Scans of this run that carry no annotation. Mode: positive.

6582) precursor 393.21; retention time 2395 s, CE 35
183.09:4 200.04:4 211.07:11 228.04:100 280.04:11 330.14:2 348.10:1 357.98:3 375.18:12 376.13:30

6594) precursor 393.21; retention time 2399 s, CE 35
182.98:3 200.10:3 211.02:10 227.99:100 280.06:12 330.17:2 358.03:3 375.33:17 376.13:24

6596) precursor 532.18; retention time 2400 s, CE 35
412.29:1 496.27:4 514.23:100

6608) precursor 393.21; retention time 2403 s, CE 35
183.13:4 200.08:3 211.06:11 227.99:100 280.07:12 330.02:2 348.22:1 358.06:3 375.19:13 376.11:28

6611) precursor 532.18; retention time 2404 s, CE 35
412.30:2 436.18:1 466.17:1 496.22:4 514.23:100

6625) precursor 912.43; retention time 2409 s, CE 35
635.18:8 748.31:28 776.28:9 858.93:9 879.35:16 880.26:9 884.66:18 894.16:100 896.71:11 899.12:10

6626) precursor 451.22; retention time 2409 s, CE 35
189.09:16 235.15:8 262.99:27 289.19:4 331.12:6 347.75:5 358.09:7 376.04:100 433.18:16

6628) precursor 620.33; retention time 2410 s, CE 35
270.13:6 288.30:2 414.31:6 432.26:13 440.09:2 450.20:100 458.31:26 468.23:6 601.77:2 602.42:12

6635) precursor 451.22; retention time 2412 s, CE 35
189.10:18 235.10:7 262.99:25 289.25:2 331.16:4 347.77:3 358.10:8 376.02:100 432.49:1 433.19:15

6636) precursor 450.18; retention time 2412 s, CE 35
224.11:3 270.12:6 288.21:33 310.92:9 330.04:7 397.43:5 414.34:12 428.79:3 431.71:8 432.31:100

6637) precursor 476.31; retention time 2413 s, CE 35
176.99:1 371.30:1 458.14:3 459.30:100

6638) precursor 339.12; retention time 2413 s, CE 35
139.97:1 177.06:1 321.07:100

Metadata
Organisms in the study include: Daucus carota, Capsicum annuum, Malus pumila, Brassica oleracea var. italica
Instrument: LTQ-FT (Thermo Fisher Scientific)
Sample: isolate: KDRI2022_SE62_KP009; organism: Capsicum annuum; tissue: fruit
Project: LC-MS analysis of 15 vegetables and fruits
